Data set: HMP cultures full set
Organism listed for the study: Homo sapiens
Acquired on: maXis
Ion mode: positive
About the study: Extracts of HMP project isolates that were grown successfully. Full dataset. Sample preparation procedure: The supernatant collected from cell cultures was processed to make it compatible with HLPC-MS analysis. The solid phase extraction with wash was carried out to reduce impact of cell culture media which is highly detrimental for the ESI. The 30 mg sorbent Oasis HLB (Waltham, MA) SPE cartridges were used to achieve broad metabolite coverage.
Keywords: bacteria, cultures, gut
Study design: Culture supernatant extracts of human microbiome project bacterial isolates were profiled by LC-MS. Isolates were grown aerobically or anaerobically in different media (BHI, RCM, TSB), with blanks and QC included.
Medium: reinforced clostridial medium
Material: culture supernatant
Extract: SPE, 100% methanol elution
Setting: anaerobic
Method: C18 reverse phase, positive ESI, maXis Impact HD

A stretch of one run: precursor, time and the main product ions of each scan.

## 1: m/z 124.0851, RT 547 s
mass=83.0553;height=3,
mass=84.0370;height=2,
mass=107.0585;height=2,
mass=124.0850;height=100

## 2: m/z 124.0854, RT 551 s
mass=81.0570;height=2,
mass=82.0628;height=1,
mass=83.0578;height=3,
mass=83.0708;height=1,
mass=84.0542;height=2,
mass=124.0860;height=100

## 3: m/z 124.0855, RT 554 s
mass=79.0503;height=2,
mass=82.9439;height=1,
mass=106.0643;height=1,
mass=107.0592;height=3,
mass=124.0856;height=100

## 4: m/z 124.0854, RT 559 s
mass=82.0510;height=2,
mass=83.0630;height=2,
mass=84.0437;height=3,
mass=107.0577;height=2,
mass=124.0856;height=100

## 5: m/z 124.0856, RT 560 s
mass=82.0646;height=3,
mass=83.0582;height=11,
mass=84.0444;height=3,
mass=107.0439;height=5,
mass=124.0871;height=100

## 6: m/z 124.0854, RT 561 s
mass=83.0604;height=5,
mass=84.0506;height=3,
mass=124.0859;height=100

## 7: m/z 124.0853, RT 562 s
mass=82.9448;height=2,
mass=83.0595;height=10,
mass=124.0855;height=100

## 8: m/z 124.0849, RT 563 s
mass=83.0600;height=3,
mass=107.0591;height=4,
mass=124.0844;height=100

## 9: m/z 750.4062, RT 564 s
mass=219.0939;height=7,
mass=220.0986;height=8,
mass=299.0176;height=10,
mass=487.1757;height=8,
mass=693.3452;height=13,
mass=694.3465;height=6,
mass=709.3790;height=100,
mass=710.3860;height=45,
mass=711.3807;height=67,
mass=712.3831;height=21

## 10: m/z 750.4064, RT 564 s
mass=219.0912;height=6,
mass=331.1476;height=8,
mass=471.1516;height=10,
mass=693.3457;height=12,
mass=694.3608;height=8,
mass=695.3344;height=6,
mass=709.3771;height=100,
mass=710.3830;height=53,
mass=711.3810;height=32,
mass=712.3842;height=12

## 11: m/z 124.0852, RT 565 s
mass=83.0588;height=15,
mass=107.0565;height=6,
mass=124.0862;height=100

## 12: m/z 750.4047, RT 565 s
mass=219.0944;height=6,
mass=272.0755;height=6,
mass=331.1480;height=8,
mass=387.2138;height=7,
mass=471.1481;height=9,
mass=473.1483;height=6,
mass=709.3837;height=100,
mass=710.3751;height=27,
mass=711.3737;height=23,
mass=712.3793;height=15

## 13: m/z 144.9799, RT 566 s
mass=85.0362;height=11,
mass=104.0478;height=6,
mass=121.9646;height=100,
mass=123.9589;height=14,
mass=131.9587;height=22,
mass=132.9628;height=8,
mass=144.9791;height=48

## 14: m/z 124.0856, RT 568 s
mass=83.0598;height=11,
mass=84.9163;height=3,
mass=124.0864;height=100

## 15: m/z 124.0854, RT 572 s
mass=84.0553;height=3,
mass=124.0861;height=100

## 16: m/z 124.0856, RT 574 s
mass=83.0668;height=4,
mass=84.0445;height=8,
mass=124.0858;height=100

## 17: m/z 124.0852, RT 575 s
mass=83.0594;height=13,
mass=107.0609;height=3,
mass=124.0859;height=100

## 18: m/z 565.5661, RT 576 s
mass=281.2931;height=44,
mass=282.2788;height=91,
mass=283.2841;height=29,
mass=299.3083;height=45,
mass=309.3236;height=34,
mass=310.3090;height=66,
mass=311.3164;height=16,
mass=327.3347;height=26,
mass=328.3366;height=20,
mass=565.5705;height=100

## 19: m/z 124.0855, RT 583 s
mass=83.0586;height=3,
mass=124.0861;height=100

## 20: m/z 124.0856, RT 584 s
mass=83.0616;height=7,
mass=107.0593;height=3,
mass=108.0627;height=2,
mass=124.0873;height=100

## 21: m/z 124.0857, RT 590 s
mass=83.0596;height=13,
mass=106.0596;height=4,
mass=107.0605;height=12,
mass=124.0841;height=100

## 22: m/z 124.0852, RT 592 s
mass=82.0658;height=2,
mass=107.0578;height=2,
mass=124.0855;height=100

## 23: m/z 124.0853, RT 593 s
mass=85.0741;height=2,
mass=107.0609;height=6,
mass=124.0860;height=100

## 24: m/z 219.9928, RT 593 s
mass=82.9473;height=19,
mass=90.9574;height=16,
mass=90.9763;height=100,
mass=122.1065;height=12,
mass=123.0903;height=9,
mass=151.1148;height=12,
mass=152.0865;height=13,
mass=164.0936;height=10,
mass=173.9894;height=35,
mass=177.1416;height=8

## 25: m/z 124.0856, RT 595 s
mass=82.0610;height=2,
mass=83.0608;height=3,
mass=84.0661;height=3,
mass=107.0588;height=3,
mass=124.0844;height=100

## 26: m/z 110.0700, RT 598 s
mass=107.5166;height=7,
mass=110.0693;height=100

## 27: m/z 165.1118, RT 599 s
mass=83.0578;height=19,
mass=107.0602;height=11,
mass=120.0782;height=11,
mass=124.0839;height=25,
mass=125.0896;height=23,
mass=134.9868;height=10,
mass=147.0904;height=8,
mass=148.0897;height=19,
mass=149.0753;height=7,
mass=165.1117;height=100

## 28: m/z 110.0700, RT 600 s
mass=83.0596;height=16,
mass=87.0001;height=7,
mass=110.0701;height=100

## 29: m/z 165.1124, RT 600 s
mass=83.0564;height=15,
mass=97.0761;height=10,
mass=107.0585;height=22,
mass=111.0958;height=10,
mass=122.0886;height=9,
mass=124.0876;height=13,
mass=125.0852;height=14,
mass=131.9678;height=10,
mass=148.0842;height=26,
mass=165.1111;height=100
